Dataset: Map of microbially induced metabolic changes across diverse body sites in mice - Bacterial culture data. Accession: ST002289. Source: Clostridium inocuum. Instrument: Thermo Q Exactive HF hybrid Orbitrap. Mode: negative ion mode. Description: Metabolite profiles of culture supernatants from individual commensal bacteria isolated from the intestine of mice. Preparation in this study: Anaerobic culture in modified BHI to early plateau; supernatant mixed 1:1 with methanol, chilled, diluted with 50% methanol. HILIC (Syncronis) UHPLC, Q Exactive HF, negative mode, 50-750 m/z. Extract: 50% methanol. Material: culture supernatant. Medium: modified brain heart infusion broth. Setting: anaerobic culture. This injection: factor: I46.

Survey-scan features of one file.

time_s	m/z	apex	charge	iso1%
6	100.926	1.6e4	-	-
7	100.914	1.5e4	-	-
13	100.926	1.7e4	-	-
16	100.952	1.7e4	-	-
19	83.025	5.4e4	-	-
20	100.926	1.9e4	-	-
20	115.897	1.3e4	-	-
21	100.914	2.0e4	-	-
23	100.926	1.6e4	-	-
24	115.897	1.9e4	-	-
28	297.732	4.8e4	1	14
28	295.735	3.3e4	-	-
30	260.058	2.8e4	-	-
31	239.128	3.4e4	-	-
31	355.156	9.9e3	-	-
32	288.053	3.0e4	-	-
32	115.943	2.3e4	1	11
33	132.867	5.3e4	-	-
33	287.043	5.1e4	-	-
33	215.001	4.1e4	-	-
33	100.914	3.8e4	-	-
33	167.836	3.7e4	-	-
33	286.128	3.6e4	-	-
33	313.237	3.4e4	-	-
33	169.833	3.4e4	-	-
33	180.066	3.3e4	-	-
33	163.897	3.2e4	-	-
33	115.897	3.2e4	-	-
33	137.024	2.1e4	-	-
33	194.045	1.6e4	-	-
33	171.831	1.6e4	-	-
33	169.834	1.5e4	-	-
33	329.232	1.5e4	-	-
33	244.003	1.5e4	-	-
33	242.027	1.2e4	-	-
33	207.138	1.1e4	-	-
33	299.025	1.1e4	-	-
33	165.894	1.0e4	-	-
34	200.092	8.4e4	-	-
34	131.071	7.1e4	-	-
34	500.782	4.4e4	-	-
34	164.071	2.5e4	-	-
34	212.936	2.2e4	-	-
34	83.930	2.0e4	-	-
34	431.182	1.9e4	-	-
34	106.041	1.8e4	-	-
34	502.777	1.7e4	-	-
34	129.055	1.7e4	-	-
34	202.907	1.6e4	-	-
34	144.955	1.4e4	-	-
34	214.144	1.4e4	-	-
34	159.065	1.0e4	-	-
35	100.926	8.7e4	-	-
35	128.959	7.9e4	-	-
35	194.923	5.8e4	-	-
35	90.933	5.8e4	-	-
35	148.918	5.7e4	-	-
35	138.019	5.6e4	-	-
35	201.957	5.5e4	-	-
35	235.925	5.5e4	-	-
35	102.948	5.2e4	-	-
35	188.948	4.6e4	-	-
35	330.103	4.3e4	-	-
35	101.941	4.1e4	-	-
35	84.009	3.8e4	-	-
35	97.931	3.7e4	-	-
35	145.931	3.7e4	-	-
35	243.967	3.5e4	-	-
35	133.014	3.4e4	-	-
35	84.990	3.3e4	-	-
35	189.920	3.2e4	-	-
35	139.944	3.1e4	-	-
35	543.779	2.9e4	-	-
35	111.020	2.8e4	-	-
35	258.915	2.5e4	-	-
35	180.899	2.5e4	-	-
35	116.035	2.4e4	-	-
35	92.929	2.3e4	-	-
35	136.051	2.2e4	-	-
35	498.782	2.2e4	-	-
35	260.915	2.1e4	-	-
35	188.932	2.1e4	-	-
35	184.934	2.1e4	-	-
35	185.949	2.0e4	-	-
35	136.894	1.9e4	-	-
35	117.019	1.9e4	-	-
35	101.924	1.7e4	-	-
35	144.942	1.7e4	-	-
35	87.008	1.6e4	-	-
35	136.909	1.4e4	-	-
35	102.933	1.4e4	-	-
35	270.941	1.3e4	-	-
35	225.896	1.3e4	-	-
35	428.184	1.2e4	-	-
35	180.972	1.2e4	-	-
35	172.946	1.2e4	-	-
35	117.055	1.1e4	-	-
35	104.953	1.1e4	-	-
35	142.050	1.0e4	-	-
35	102.019	1.0e4	-	-
